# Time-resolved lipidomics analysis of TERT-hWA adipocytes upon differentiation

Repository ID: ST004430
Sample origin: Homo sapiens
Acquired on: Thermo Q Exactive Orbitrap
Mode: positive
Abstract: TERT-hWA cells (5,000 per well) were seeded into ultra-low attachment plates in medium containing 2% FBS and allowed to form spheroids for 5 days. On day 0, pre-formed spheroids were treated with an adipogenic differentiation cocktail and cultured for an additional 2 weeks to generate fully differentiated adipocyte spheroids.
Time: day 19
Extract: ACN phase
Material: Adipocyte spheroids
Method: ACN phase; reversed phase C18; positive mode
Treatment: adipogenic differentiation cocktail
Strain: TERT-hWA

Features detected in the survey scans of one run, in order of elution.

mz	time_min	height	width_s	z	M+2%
646.460	30.37	5.6e4	13	-	-
389.112	30.37	5.6e4	29	-	-
369.298	30.37	4.9e4	19	-	-
293.136	30.41	8.9e4	791	-	-
300.217	30.41	5.5e4	16	-	-
301.988	30.41	5.4e4	90	-	-
410.940	30.45	6.4e4	69	-	-
665.461	30.45	6.1e4	64	-	-
694.833	30.45	5.9e4	50	-	-
317.136	30.50	9.0e4	797	-	-
408.332	30.50	5.5e4	27	-	-
388.860	30.50	5.4e4	13	-	-
313.236	30.54	1.1e5	988	-	-
257.100	30.54	8.3e4	818	-	-
310.223	30.54	7.1e4	1029	-	-
309.284	30.54	6.6e4	111	-	-
456.230	30.54	6.0e4	90	-	-
357.204	30.54	5.8e4	82	-	-
299.185	30.54	5.4e4	27	-	-
592.821	30.54	4.7e4	24	-	-
604.791	30.54	4.6e4	16	-	-
369.189	30.59	1.2e5	858	-	-
628.500	30.59	1.2e5	810	-	-
325.200	30.59	9.8e4	698	-	-
317.305	30.59	9.0e4	807	-	-
383.169	30.59	8.9e4	775	-	-
497.398	30.59	7.8e4	360	-	-
348.202	30.59	6.5e4	164	-	-
777.813	30.59	4.8e4	21	-	-
364.234	30.63	9.1e4	799	-	-
397.184	30.63	8.6e4	759	-	-
355.282	30.63	7.3e4	77	-	-
702.537	30.63	6.9e4	69	-	-
400.885	30.63	6.9e4	252	-	-
468.873	30.63	5.8e4	58	-	-
752.791	30.63	5.7e4	19	-	-
439.872	30.63	5.5e4	29	-	-
291.157	30.63	5.5e4	109	-	-
437.876	30.68	1.7e5	1063	-	-
394.302	30.68	1.1e5	1246	-	-
305.172	30.68	6.1e4	72	-	-
272.259	30.68	5.3e4	45	-	-
339.142	30.72	1.3e5	711	-	-
300.114	30.72	6.1e4	109	-	-
332.897	30.72	6.1e4	66	-	-
378.321	30.72	5.6e4	19	-	-
257.211	30.72	5.1e4	29	-	-
285.131	30.76	1.8e5	671	-	-
546.832	30.76	1.8e5	236	-	-
466.876	30.76	1.5e5	424	-	-
295.152	30.76	1.3e5	895	-	-
271.153	30.76	1.1e5	898	-	-
357.919	30.76	7.3e4	217	-	-
301.164	30.76	6.7e4	61	-	-
362.228	30.76	5.4e4	48	-	-
585.477	30.76	5.1e4	19	-	-
464.294	30.81	8.1e4	451	-	-
601.472	30.81	5.5e4	88	-	-
391.108	30.85	1.2e5	946	-	-
295.190	30.85	6.8e4	427	-	-
283.175	30.85	6.2e4	74	-	-
341.267	30.85	4.6e4	27	-	-
308.941	30.90	1.3e5	416	-	-
562.521	30.90	6.7e4	119	-	-
290.277	30.90	6.6e4	29	-	-
269.075	30.90	6.4e4	40	-	-
316.212	30.90	6.2e4	151	-	-
290.953	30.90	5.6e4	74	-	-
267.269	30.90	4.8e4	24	-	-
300.202	30.94	1.5e5	1206	-	-
297.205	30.94	5.7e4	111	-	-
353.230	30.94	5.2e4	29	-	-
524.835	30.94	4.8e4	37	-	-
304.212	30.94	4.6e4	11	-	-
469.394	30.99	1.1e5	725	-	-
402.358	30.99	7.0e4	138	-	-
367.210	30.99	6.2e4	352	-	-
560.522	30.99	5.7e4	103	-	-
391.311	30.99	4.8e4	27	-	-
269.248	31.07	1.8e5	930	-	-
602.851	31.07	1.0e5	289	-	-
646.460	31.07	6.0e4	40	-	-
334.295	31.07	5.7e4	29	-	-
371.885	31.07	5.5e4	19	-	-
439.383	31.12	1.8e5	895	-	-
279.121	31.12	7.4e4	730	-	-
323.147	31.16	1.3e5	847	-	-
307.152	31.16	6.2e4	48	-	-
585.477	31.16	6.2e4	66	-	-
326.254	31.16	5.8e4	82	-	-
273.139	31.16	5.6e4	48	-	-
410.940	31.16	5.4e4	42	-	-
287.148	31.16	5.3e4	27	-	-
253.105	31.21	7.0e4	600	-	-
289.178	31.21	5.7e4	172	-	-
476.419	31.21	4.8e4	16	-	-
330.191	31.25	4.8e4	35	-	-
260.186	31.30	1.5e5	741	-	-
429.262	31.30	1.3e5	818	-	-
286.165	31.30	6.1e4	35	-	-
